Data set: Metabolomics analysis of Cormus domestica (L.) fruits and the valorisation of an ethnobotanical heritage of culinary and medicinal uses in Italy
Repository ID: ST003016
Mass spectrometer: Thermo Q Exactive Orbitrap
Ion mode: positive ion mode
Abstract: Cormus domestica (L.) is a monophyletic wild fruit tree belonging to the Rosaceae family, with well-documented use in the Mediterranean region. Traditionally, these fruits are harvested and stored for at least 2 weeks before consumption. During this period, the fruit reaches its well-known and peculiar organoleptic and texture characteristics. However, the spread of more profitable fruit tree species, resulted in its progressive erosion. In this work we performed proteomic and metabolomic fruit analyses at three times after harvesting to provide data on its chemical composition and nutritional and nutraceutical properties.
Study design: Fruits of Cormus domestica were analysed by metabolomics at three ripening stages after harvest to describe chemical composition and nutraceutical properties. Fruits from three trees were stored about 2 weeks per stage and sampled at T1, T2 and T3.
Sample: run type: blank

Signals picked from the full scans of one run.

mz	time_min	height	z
384.8167	13.13	7.2e5	-
317.1145	13.13	1.0e6	-
705.5812	13.13	8.7e5	-
118.9828	13.14	8.4e5	-
190.0004	13.14	8.0e5	-
140.9465	13.14	7.8e5	-
142.9909	13.14	6.2e5	-
149.0231	13.14	2.4e6	-
174.9877	13.14	2.1e6	-
174.1849	13.14	1.3e6	-
160.9820	13.14	1.2e6	-
172.0364	13.14	8.4e5	-
585.3538	13.14	7.4e5	-
187.0441	13.14	6.6e5	-
141.0908	13.14	6.5e5	-
201.0234	13.15	1.8e6	-
121.9825	13.15	1.1e6	-
316.9128	13.15	9.4e5	-
204.1414	13.15	6.3e5	-
149.0183	13.15	1.9e6	-
193.0080	13.15	1.8e6	-
190.0134	13.15	1.1e6	-
319.9113	13.15	9.4e5	-
326.9527	13.15	6.9e5	-
281.1722	13.15	6.7e5	-
308.8887	13.15	6.2e5	-
429.2396	13.16	1.7e6	-
130.9793	13.16	1.2e6	-
341.1565	13.16	7.8e5	-
121.0437	13.16	7.7e5	-
245.1145	13.16	7.1e5	-
184.0257	13.16	6.4e5	-
205.0856	13.16	6.3e5	-
76.0472	13.16	5.9e5	-
173.9918	13.16	5.5e5	-
146.0026	13.16	2.6e6	-
224.0342	13.16	1.9e6	-
148.9737	13.16	1.3e6	-
200.9453	13.16	1.2e6	-
115.9922	13.16	9.6e5	-
157.9875	13.16	6.6e5	-
250.9918	13.16	5.7e5	-
336.9303	13.17	1.3e6	-
168.9190	13.17	1.2e6	-
409.2708	13.17	1.0e6	-
130.1224	13.17	8.8e5	-
123.0030	13.17	7.4e5	-
372.8279	13.17	7.2e5	-
183.0316	13.17	6.6e5	-
116.1068	13.17	2.8e6	-
304.8931	13.17	1.9e6	-
142.9613	13.17	1.4e6	-
254.8556	13.17	1.0e6	-
295.8826	13.17	9.5e5	-
306.8899	13.17	8.4e5	-
236.9066	13.17	7.6e5	-
182.9019	13.17	6.8e5	-
195.0989	13.17	5.0e5	-
294.9420	13.18	3.0e6	-
308.9719	13.18	1.2e6	-
137.9896	13.18	6.9e5	-
140.9613	13.18	6.2e5	-
160.9528	13.19	2.8e6	-
206.0110	13.19	1.9e6	-
182.9948	13.19	1.6e6	-
178.0288	13.19	1.1e6	-
113.9765	13.19	8.4e5	-
230.8894	13.19	8.4e5	-
190.9837	13.19	8.2e5	-
72.9369	13.19	7.9e5	-
201.9794	13.19	7.0e5	-
278.8881	13.19	3.2e6	-
88.9681	13.19	3.2e6	-
310.9143	13.19	2.9e6	-
133.9585	13.19	2.4e6	-
139.9629	13.19	2.4e6	-
206.9871	13.19	1.4e6	-
195.0173	13.19	9.2e5	-
149.9847	13.19	6.9e5	-
147.9516	13.19	5.2e5	-
143.9986	13.20	1.7e6	-
97.9684	13.20	8.2e5	-
137.9927	13.20	6.1e5	-
188.0002	13.20	5.5e5	-
241.0677	13.20	5.1e5	-
312.8752	13.20	1.2e6	-
191.9956	13.20	1.2e6	-
175.0960	13.20	7.9e5	-
144.1380	13.20	5.4e5	-
87.9602	13.21	9.8e5	-
130.1224	13.21	5.9e5	-
188.1642	13.21	5.9e5	-
152.0053	13.21	2.6e6	-
119.9821	13.21	2.5e6	-
308.8798	13.21	2.4e6	-
140.0679	13.21	9.6e5	-
151.0113	13.21	7.6e5	-
190.1257	13.21	5.5e5	-
164.9919	13.22	2.0e6	-
310.8765	13.22	2.0e6	-
473.3196	13.22	1.0e6	-
176.0243	13.22	9.3e5	-
362.9291	13.22	7.9e5	-
370.9234	13.22	7.1e5	-
388.8925	13.22	5.8e5	-
300.8856	13.22	5.5e5	-
378.9016	13.22	5.4e5	-
386.8956	13.22	1.0e6	-
233.1468	13.22	9.7e5	-
153.0091	13.22	6.5e5	-
149.0184	13.23	1.3e6	-
232.9714	13.23	7.2e5	-
165.9474	13.23	5.5e5	-
235.1689	13.23	4.4e5	-
171.9498	13.23	1.2e6	-
130.9234	13.23	1.2e6	-
196.9725	13.23	1.1e6	-
198.9715	13.23	4.9e5	-
230.9616	13.24	1.6e6	-
214.9885	13.24	1.3e6	-
239.9619	13.24	1.2e6	-
132.9203	13.24	1.2e6	-
166.0019	13.24	1.1e6	-
235.0096	13.24	1.0e6	-
173.9471	13.24	1.0e6	-
247.0155	13.24	8.2e5	-
138.9831	13.24	8.1e5	-
168.9422	13.24	8.1e5	-
300.8479	13.24	6.6e5	-
248.9370	13.24	6.5e5	-
152.9601	13.24	5.7e5	-
225.9993	13.24	5.0e5	-
120.9828	13.24	4.7e5	-
131.9295	13.24	4.6e5	-
249.0253	13.24	3.2e6	-
156.9523	13.24	2.7e6	-
161.9501	13.24	1.2e6	-
122.9291	13.24	1.2e6	-
163.9478	13.24	7.9e5	-
181.9744	13.24	7.6e5	-
204.1414	13.25	1.0e6	-
111.9816	13.25	8.4e5	-
325.9030	13.26	1.5e6	-
310.9243	13.26	1.4e6	-
293.8768	13.26	9.8e5	-
195.0175	13.26	8.1e5	-
252.9087	13.26	7.1e5	-
156.9741	13.26	5.9e5	-
189.9796	13.26	5.2e5	-
295.9272	13.26	3.2e6	-
269.9103	13.26	3.1e6	-
120.9944	13.26	2.1e6	-
266.9245	13.26	1.6e6	-
312.9224	13.26	1.5e6	-
154.9761	13.26	1.4e6	-
303.9214	13.26	1.1e6	-
199.9736	13.26	1.1e6	-
327.9003	13.26	1.0e6	-
295.8744	13.26	7.9e5	-
293.9343	13.26	6.4e5	-
240.2317	13.26	4.9e5	-
237.8839	13.26	4.5e5	-
103.9552	13.27	3.2e6	-
182.9774	13.27	2.4e6	-
294.9195	13.27	1.9e6	-
268.9226	13.27	9.8e5	-
301.9366	13.27	9.1e5	-
247.8796	13.27	6.1e5	-
305.9182	13.27	5.7e5	-
304.9275	13.27	5.7e5	-
151.0111	13.27	5.7e5	-
272.9531	13.27	4.9e5	-
324.9038	13.27	4.7e5	-
302.9219	13.27	3.1e6	-
180.0281	13.27	9.5e5	-
159.9616	13.27	9.0e5	-
198.0066	13.27	6.4e5	-
240.8850	13.27	5.9e5	-
297.8723	13.27	5.6e5	-
156.0416	13.27	4.7e5	-
292.8774	13.27	4.4e5	-
127.9844	13.28	1.8e6	-
105.9535	13.28	1.5e6	-
150.9512	13.28	1.4e6	-
304.9200	13.28	1.4e6	-
242.8798	13.28	1.3e6	-
163.9118	13.28	5.8e5	-
185.9947	13.28	5.7e5	-
148.9530	13.28	2.8e6	-
161.9976	13.28	4.8e5	-
246.8758	13.29	6.2e5	-
316.9012	13.29	6.2e5	-
223.9974	13.29	5.7e5	-
148.0017	13.29	5.5e5	-
278.9516	13.29	4.5e5	-
197.0059	13.30	2.0e6	-
244.8781	13.30	1.5e6	-
140.0679	13.30	1.1e6	-
293.9266	13.30	1.1e6	-
173.9610	13.30	8.8e5	-
